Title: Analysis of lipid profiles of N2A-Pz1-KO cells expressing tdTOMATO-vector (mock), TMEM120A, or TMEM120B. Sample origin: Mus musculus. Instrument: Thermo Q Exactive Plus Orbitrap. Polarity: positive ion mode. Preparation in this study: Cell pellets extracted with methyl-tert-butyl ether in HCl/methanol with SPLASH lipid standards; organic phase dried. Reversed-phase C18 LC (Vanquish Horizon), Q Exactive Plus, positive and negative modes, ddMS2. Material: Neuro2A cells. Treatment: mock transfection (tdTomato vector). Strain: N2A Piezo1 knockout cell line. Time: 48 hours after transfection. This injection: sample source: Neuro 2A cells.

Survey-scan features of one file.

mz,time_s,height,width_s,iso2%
532.4062,575,9.2e4,9,-
438.3935,575,8.6e4,6,-
319.2625,575,8.1e4,12,-
433.3314,575,8.0e4,9,-
428.3365,575,7.4e4,12,-
627.3501,575,2.2e5,13,-
690.4304,575,8.4e4,7,-
317.2873,575,7.5e4,7,-
666.4327,576,4.2e5,16,-
1025.6551,576,2.0e5,7,-
1047.6370,576,2.0e5,8,-
460.3263,576,1.8e5,10,-
1051.7491,576,1.8e5,6,-
495.3076,576,1.7e5,9,-
406.3883,576,1.5e5,8,-
547.3451,576,1.4e5,12,-
311.2548,576,1.1e5,8,-
1006.5929,576,9.1e4,20,-
514.3221,576,8.5e4,10,-
317.2235,576,7.8e4,9,-
600.4819,576,7.6e4,15,-
804.6025,576,2.2e5,11,-
341.2654,576,2.2e5,10,-
634.4064,576,1.5e5,9,-
1024.7297,576,9.4e4,6,-
1072.7270,576,9.0e4,7,-
331.2083,576,8.1e4,9,-
668.4485,577,2.9e5,11,-
550.3751,577,1.9e5,29,-
353.2637,577,1.9e5,15,-
665.4851,577,8.7e4,10,-
320.2869,577,8.5e4,8,-
1050.7456,577,3.3e5,5,-
451.2793,577,2.6e5,12,-
688.4145,577,1.7e5,8,-
494.3595,577,1.3e5,12,-
553.3318,577,1.2e5,13,-
420.4039,577,1.1e5,20,-
506.3590,577,9.4e4,11,-
522.7362,577,9.0e4,11,-
1048.6394,577,8.1e4,13,-
1005.6132,577,7.7e4,12,-
505.2673,577,7.5e4,10,-
580.4072,578,2.7e5,13,-
623.4745,578,1.4e5,7,-
343.2108,578,1.2e5,12,-
367.3199,578,1.1e5,9,-
544.8374,578,1.1e5,5,-
1065.6837,578,4.8e5,7,18
760.5760,578,2.8e5,9,-
320.2789,578,2.2e5,12,-
609.4588,578,2.1e5,11,-
364.3413,578,1.2e5,5,-
534.3038,578,1.2e5,6,-
320.2424,578,8.0e4,18,-
453.4407,578,7.5e4,13,-
353.3235,578,7.5e4,13,-
363.1711,579,4.2e5,10,-
626.3392,579,2.6e5,9,-
561.3142,579,2.4e5,16,-
636.2943,579,1.4e5,7,-
562.3078,579,9.3e4,12,-
549.3141,579,9.1e4,4,-
326.2375,579,7.7e4,9,-
303.2523,580,4.8e5,11,-
464.3577,580,1.5e5,13,-
636.4221,580,1.1e5,20,-
733.5167,580,8.0e4,7,-
620.3225,580,7.5e4,8,-
552.3288,581,3.6e5,22,-
556.3230,581,1.6e5,24,-
408.2291,581,1.5e5,10,-
698.4588,581,1.4e5,11,-
436.2604,581,1.3e5,8,-
629.3140,581,1.2e5,4,-
567.3545,581,1.0e5,9,-
532.3365,581,1.0e5,9,-
416.2424,581,8.7e4,9,-
492.3078,581,5.9e5,21,-
699.3702,581,1.2e5,5,-
325.2342,582,3.5e5,11,-
444.4040,582,1.5e5,13,-
681.3596,583,1.1e5,11,-
385.1531,583,1.1e5,10,-
596.3702,583,7.8e4,12,-
711.5037,583,1.3e5,8,-
610.4068,583,7.9e4,9,-
716.5503,584,4.4e5,10,-
1005.5896,584,1.4e5,8,-
584.4871,584,1.3e5,10,-
509.3330,584,9.4e4,21,-
1008.6986,584,9.2e4,15,-
567.4122,584,2.2e5,10,-
638.4015,584,1.6e5,9,-
463.2999,584,1.1e5,6,-
1023.6368,585,5.7e5,15,-
983.6084,585,4.7e5,8,-
982.5933,585,3.1e5,10,-
539.3338,585,1.0e5,7,-
691.3132,585,9.5e4,11,-
